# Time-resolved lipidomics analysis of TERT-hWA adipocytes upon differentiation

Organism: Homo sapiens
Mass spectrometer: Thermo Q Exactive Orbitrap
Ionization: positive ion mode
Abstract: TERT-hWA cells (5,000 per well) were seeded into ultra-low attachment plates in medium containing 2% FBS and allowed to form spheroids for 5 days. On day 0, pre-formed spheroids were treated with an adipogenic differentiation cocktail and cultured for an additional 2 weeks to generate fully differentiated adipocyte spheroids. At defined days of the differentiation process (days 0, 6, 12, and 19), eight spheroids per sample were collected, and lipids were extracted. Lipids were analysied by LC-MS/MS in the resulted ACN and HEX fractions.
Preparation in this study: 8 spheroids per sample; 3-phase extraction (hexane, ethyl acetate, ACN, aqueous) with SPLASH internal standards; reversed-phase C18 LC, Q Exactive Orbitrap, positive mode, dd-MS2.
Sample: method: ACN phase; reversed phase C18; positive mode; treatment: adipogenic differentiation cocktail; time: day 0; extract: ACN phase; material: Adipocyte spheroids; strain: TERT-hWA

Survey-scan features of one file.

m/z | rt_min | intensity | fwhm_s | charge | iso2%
625.3873 | 8.96 | 1.1e5 | 13 | - | -
641.3614 | 8.96 | 5.9e4 | 11 | - | -
481.4736 | 8.96 | 5.8e4 | 19 | - | -
317.8859 | 8.96 | 3.0e4 | 27 | - | -
365.3460 | 8.96 | 2.7e4 | 29 | - | -
399.2505 | 9.00 | 3.4e4 | 147 | - | -
828.5525 | 9.00 | 3.3e4 | 16 | - | -
672.7779 | 9.00 | 2.9e4 | 11 | - | -
499.2894 | 9.04 | 6.2e4 | 13 | - | -
803.5428 | 9.04 | 4.1e4 | 29 | 1 | -
316.1756 | 9.04 | 3.1e4 | 110 | - | -
271.1534 | 9.04 | 2.9e4 | 51 | - | -
497.2580 | 9.04 | 2.6e4 | 13 | - | -
793.5410 | 9.09 | 4.4e4 | 11 | - | -
359.2415 | 9.09 | 3.3e4 | 19 | - | -
480.1584 | 9.09 | 3.1e4 | 62 | - | -
439.8724 | 9.09 | 2.5e4 | 19 | - | -
288.2536 | 9.09 | 2.4e4 | 21 | - | -
964.7859 | 9.13 | 4.3e4 | 57 | - | -
343.1733 | 9.13 | 2.8e4 | 21 | - | -
482.2878 | 9.13 | 2.7e4 | 16 | - | -
886.7689 | 9.18 | 3.5e4 | 59 | - | -
431.2382 | 9.18 | 3.5e4 | 118 | - | -
674.7752 | 9.18 | 2.5e4 | 16 | - | -
627.5358 | 9.22 | 9.8e4 | 11 | - | -
952.3026 | 9.22 | 8.7e4 | 11 | - | -
931.5299 | 9.22 | 8.7e4 | 11 | - | -
692.5234 | 9.22 | 4.8e4 | 19 | - | -
399.1784 | 9.22 | 4.7e4 | 243 | - | -
297.1314 | 9.22 | 3.5e4 | 75 | - | -
308.2072 | 9.22 | 3.4e4 | 48 | - | -
421.8892 | 9.22 | 3.2e4 | 107 | - | -
284.2224 | 9.22 | 3.0e4 | 13 | - | -
909.5475 | 9.27 | 1.5e5 | 11 | - | -
794.5708 | 9.27 | 6.1e4 | 35 | 1 | -
768.5553 | 9.27 | 4.6e4 | 16 | - | -
629.3717 | 9.27 | 3.7e4 | 13 | - | -
309.1676 | 9.27 | 3.4e4 | 67 | - | -
680.4810 | 9.27 | 3.3e4 | 24 | - | -
381.1889 | 9.27 | 3.2e4 | 51 | - | -
279.1800 | 9.27 | 3.0e4 | 19 | - | -
750.7942 | 9.31 | 5.9e4 | 334 | - | -
375.0668 | 9.31 | 3.9e4 | 345 | - | -
330.1701 | 9.31 | 3.8e4 | 110 | - | -
385.1540 | 9.31 | 3.6e4 | 108 | - | -
787.8420 | 9.31 | 2.8e4 | 32 | - | -
641.8381 | 9.36 | 5.1e4 | 339 | - | -
719.5706 | 9.36 | 4.7e4 | 14 | - | -
332.9158 | 9.36 | 4.5e4 | 299 | - | -
281.1652 | 9.36 | 3.2e4 | 30 | - | -
468.8906 | 9.40 | 4.3e4 | 214 | - | -
408.9187 | 9.40 | 4.0e4 | 181 | - | -
366.2642 | 9.40 | 3.2e4 | 24 | - | -
718.5389 | 9.45 | 1.4e5 | 46 | 1 | -
762.5293 | 9.45 | 4.8e4 | 24 | - | -
427.8471 | 9.45 | 3.7e4 | 59 | - | -
495.8343 | 9.45 | 3.5e4 | 51 | - | -
604.7907 | 9.45 | 3.1e4 | 51 | - | -
757.4445 | 9.49 | 1.4e5 | 11 | - | -
592.4579 | 9.49 | 1.4e5 | 14 | - | -
572.4889 | 9.49 | 9.9e4 | 16 | - | -
666.6039 | 9.49 | 6.9e4 | 22 | - | -
565.3873 | 9.49 | 5.4e4 | 14 | - | -
538.8002 | 9.49 | 3.6e4 | 46 | - | -
320.2435 | 9.49 | 3.3e4 | 35 | - | -
552.7888 | 9.49 | 3.3e4 | 43 | - | -
280.8381 | 9.49 | 3.3e4 | 57 | - | -
482.2879 | 9.49 | 3.2e4 | 30 | - | -
832.5858 | 9.54 | 1.3e5 | 27 | 1 | -
640.5882 | 9.54 | 9.0e4 | 22 | 1 | -
694.8329 | 9.54 | 5.7e4 | 275 | - | -
830.8079 | 9.54 | 3.5e4 | 35 | - | -
317.1361 | 9.54 | 3.3e4 | 46 | - | -
293.2104 | 9.54 | 2.8e4 | 22 | - | -
834.7657 | 9.54 | 2.7e4 | 24 | - | -
728.2668 | 9.58 | 6.6e4 | 11 | - | -
352.1031 | 9.58 | 4.4e4 | 150 | - | -
719.8545 | 9.58 | 4.2e4 | 254 | - | -
514.8761 | 9.58 | 4.0e4 | 283 | - | -
974.8148 | 9.58 | 3.3e4 | 38 | - | -
385.8734 | 9.58 | 3.1e4 | 22 | - | -
583.8798 | 9.63 | 7.7e4 | 294 | - | -
567.8922 | 9.63 | 3.9e4 | 270 | - | -
484.8010 | 9.63 | 3.3e4 | 62 | - | -
1032.7735 | 9.63 | 2.8e4 | 22 | - | -
906.8271 | 9.67 | 6.3e4 | 177 | - | -
752.7914 | 9.67 | 4.5e4 | 238 | - | -
340.9306 | 9.67 | 4.0e4 | 235 | - | -
311.1844 | 9.67 | 3.3e4 | 73 | - | -
283.1156 | 9.67 | 2.9e4 | 81 | - | -
764.5234 | 9.72 | 6.7e4 | 11 | - | -
271.1155 | 9.72 | 6.2e4 | 289 | - | -
788.5449 | 9.72 | 6.0e4 | 41 | - | -
790.5388 | 9.72 | 5.3e4 | 14 | - | -
764.5593 | 9.72 | 4.4e4 | 22 | - | -
369.1890 | 9.72 | 4.0e4 | 193 | - | -
281.1365 | 9.72 | 3.0e4 | 19 | - | -
781.6451 | 9.76 | 4.5e4 | 27 | - | -
408.9185 | 9.76 | 4.1e4 | 40 | - | -
470.8125 | 9.76 | 3.6e4 | 62 | - | -
